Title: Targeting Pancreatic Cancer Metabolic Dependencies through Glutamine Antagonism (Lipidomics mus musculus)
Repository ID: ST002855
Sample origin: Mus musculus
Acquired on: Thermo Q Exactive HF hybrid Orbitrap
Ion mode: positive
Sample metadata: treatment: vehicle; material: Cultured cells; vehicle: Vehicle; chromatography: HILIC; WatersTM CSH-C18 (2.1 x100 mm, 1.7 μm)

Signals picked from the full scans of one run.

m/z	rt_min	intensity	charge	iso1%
943.4220	4.43	5.4e4	1	51
907.3504	4.43	4.7e4	1	57
972.4737	4.43	1.8e4	-	-
356.2912	4.43	1.5e4	-	-
392.2876	4.46	7.6e4	-	-
434.3843	4.48	1.8e5	1	28
455.3131	4.48	6.8e4	1	28
544.3789	4.50	3.5e4	1	36
374.3030	4.50	3.4e4	-	-
383.3996	4.50	1.5e4	-	-
693.4897	4.52	6.2e4	1	50
426.3366	4.52	2.6e4	-	-
429.2403	4.52	1.3e4	-	-
619.8830	4.56	1.8e4	-	-
595.9430	4.56	1.8e4	-	-
497.3741	4.59	3.8e4	1	42
480.3473	4.59	1.6e4	-	-
386.3741	4.63	1.2e5	1	28
628.1955	4.63	9.1e4	1	54
393.2975	4.63	8.4e4	1	26
677.6174	4.63	8.2e4	1	44
366.2769	4.63	5.1e4	1	20
669.2220	4.63	2.3e4	1	42
552.4026	4.70	3.9e4	1	29
475.3896	4.72	1.7e4	1	35
383.2143	4.74	2.8e4	-	-
578.4184	4.74	2.0e4	1	38
459.2006	4.74	1.4e4	-	-
465.2176	4.74	1.3e4	-	-
369.3475	4.76	3.2e4	-	-
427.3396	4.78	3.3e4	-	-
411.3082	4.81	9.9e4	1	25
415.2731	4.81	6.4e4	1	18
355.2609	4.81	5.5e4	1	24
459.2364	4.81	4.3e4	1	18
424.2644	4.81	4.1e4	1	22
361.2688	4.81	3.3e4	-	-
729.5646	4.81	2.6e4	1	60
497.2762	4.81	2.4e4	-	-
397.2457	4.81	2.2e4	-	-
421.2901	4.81	2.1e4	-	-
353.3051	4.81	1.7e4	-	-
421.2776	4.81	1.5e4	-	-
437.2874	4.81	1.5e4	-	-
437.2552	4.81	1.5e4	-	-
482.2230	4.81	1.4e4	-	-
361.3312	4.83	9.3e4	-	-
415.3969	4.83	2.3e4	-	-
566.1964	4.83	1.8e4	1	49
418.3105	4.83	1.3e4	-	-
399.2955	4.83	1.3e4	-	-
496.3786	4.85	1.5e5	1	32
385.3315	4.85	1.9e4	-	-
425.3237	4.87	7.9e4	1	22
384.3235	4.87	7.7e4	-	-
681.6008	4.87	5.9e4	-	-
403.3418	4.87	4.6e4	-	-
433.3789	4.87	3.4e4	-	-
449.4467	4.87	2.1e4	-	-
612.1817	4.87	1.5e4	-	-
420.3948	4.89	1.0e5	1	31
409.2301	4.89	2.4e4	-	-
435.4306	4.89	1.6e4	-	-
474.2681	4.89	1.4e4	-	-
437.3236	4.91	2.9e4	1	25
755.5800	4.91	2.8e4	1	49
538.1449	4.91	2.7e4	1	36
556.8925	4.91	2.5e4	-	-
576.9102	4.91	2.4e4	-	-
477.3688	4.91	1.5e4	-	-
799.5105	4.91	1.3e4	-	-
437.1935	4.91	1.3e4	-	-
381.2763	4.94	1.5e5	1	21
491.2601	4.94	1.0e5	-	-
450.2797	4.94	9.4e4	1	21
485.2520	4.94	8.0e4	1	21
441.2886	4.94	4.4e4	1	25
360.3471	4.94	3.8e4	1	24
387.2844	4.94	3.7e4	-	-
507.2340	4.94	3.4e4	-	-
592.2113	4.94	3.0e4	1	43
426.4666	4.94	2.9e4	-	-
447.3057	4.94	2.5e4	1	37
520.3120	4.94	2.2e4	1	21
523.2919	4.94	2.1e4	-	-
559.9489	4.94	1.9e4	-	-
535.2578	4.94	1.8e4	-	-
490.3377	4.94	1.8e4	-	-
521.1184	4.94	1.8e4	1	51
657.4704	4.94	1.7e4	-	-
485.2613	4.94	1.5e4	-	-
425.3110	4.94	1.5e4	-	-
463.2703	4.94	1.3e4	-	-
420.2787	4.94	1.3e4	-	-
441.2977	4.96	2.7e4	-	-
428.2492	4.96	2.5e4	-	-
508.2383	4.96	2.2e4	-	-
555.8896	4.98	1.9e5	-	-
597.9367	4.98	1.7e5	1	26
427.3394	4.98	1.6e5	1	24
512.4787	4.98	1.1e5	1	29
535.8836	4.98	1.0e5	1	22
578.9055	4.98	9.8e4	1	23
526.4943	4.98	6.8e4	1	32
554.9057	4.98	4.5e4	-	-
405.3573	4.98	4.1e4	1	30
553.8944	4.98	4.0e4	-	-
619.9189	4.98	3.1e4	-	-
401.3413	4.98	2.8e4	-	-
595.9431	4.98	2.4e4	-	-
593.9425	4.98	1.7e4	-	-
422.3839	4.98	1.5e4	-	-
552.9107	4.98	1.3e4	-	-
362.3053	5.03	6.9e4	1	23
520.3690	5.03	3.8e4	1	37
420.3950	5.07	2.4e4	-	-
622.4451	5.11	2.1e4	1	27
536.4078	5.16	1.6e4	-	-
401.3415	5.18	7.3e4	1	28
381.2976	5.20	1.1e5	1	22
522.3771	5.24	3.1e4	1	28
500.3949	5.24	2.3e4	1	29
353.3027	5.27	1.6e5	1	21
358.3080	5.29	1.8e4	-	-
702.2143	5.29	1.5e4	-	-
429.2404	5.31	9.6e4	1	20
492.4048	5.31	8.9e4	1	27
648.4606	5.31	5.1e4	1	43
436.3423	5.31	4.8e4	1	22
803.5442	5.31	4.5e4	1	72
464.3737	5.31	4.3e4	1	30
450.3575	5.31	4.0e4	1	25
454.2927	5.31	2.2e4	-	-
425.3779	5.31	1.7e4	-	-
588.4475	5.33	3.1e4	-	-
538.4234	5.36	2.6e4	-	-
884.5439	5.40	8.6e4	-	-
538.1449	5.40	3.5e4	-	-
464.3499	5.42	7.6e4	-	-
540.3168	5.42	3.7e4	-	-
911.4822	5.42	3.1e4	-	-
479.3270	5.42	2.4e4	-	-
388.2543	5.42	2.0e4	-	-
402.3571	5.45	1.8e5	-	-
470.4204	5.45	1.5e5	1	37
423.3231	5.45	1.3e5	-	-
823.6577	5.45	1.2e5	1	76
351.1280	5.45	7.5e4	-	-
434.3242	5.45	7.4e4	-	-
671.4494	5.45	6.3e4	-	-
424.3264	5.45	6.2e4	-	-
685.4651	5.45	5.9e4	1	54
783.5747	5.45	5.3e4	1	68
370.3180	5.45	4.7e4	-	-
753.5131	5.45	4.3e4	-	-
350.2061	5.45	3.8e4	-	-
421.3217	5.45	3.5e4	-	-
438.3790	5.45	2.9e4	-	-
494.3606	5.47	8.9e4	-	-
535.8838	5.47	5.4e4	-	-
521.1182	5.47	4.0e4	-	-
538.8819	5.47	3.7e4	-	-
358.2435	5.47	2.8e4	-	-
539.1449	5.47	2.6e4	-	-
444.3165	5.47	2.2e4	-	-
446.1196	5.47	2.1e4	-	-
405.2999	5.47	2.1e4	-	-
423.2642	5.52	6.6e4	1	36
509.4428	5.52	3.5e4	-	-
679.3641	5.54	1.3e5	1	35
621.3109	5.54	1.3e5	1	39
638.3376	5.54	1.2e5	1	32
451.3893	5.54	9.4e4	1	37
643.2928	5.54	3.7e4	-	-
722.4315	5.54	3.3e4	-	-
478.1780	5.54	2.4e4	-	-
553.8944	5.54	1.3e4	-	-
793.5021	5.58	2.4e4	1	50
810.5287	5.60	9.0e4	1	50
815.4841	5.60	5.3e4	1	43
837.4661	5.60	3.5e4	1	47
385.2738	5.60	2.1e4	1	34
379.3183	5.63	4.6e4	1	28
376.3185	5.71	5.4e4	-	-
860.5442	5.71	3.3e4	1	60
865.4994	5.71	2.0e4	-	-
436.3998	5.74	1.6e5	1	28
457.3288	5.74	6.3e4	1	32
467.4321	5.74	4.5e4	1	30
454.3675	5.74	2.1e4	-	-
496.4837	5.74	1.4e4	-	-
412.3897	5.74	1.3e4	-	-
409.3789	5.76	1.6e5	1	29
425.4466	5.76	7.6e4	1	30
439.4623	5.76	2.4e4	-	-
675.6769	5.76	2.2e4	-	-
411.4311	5.76	1.3e4	-	-
477.4052	5.78	1.5e4	-	-
460.3633	5.80	4.0e4	-	-
467.3708	5.80	1.4e4	-	-
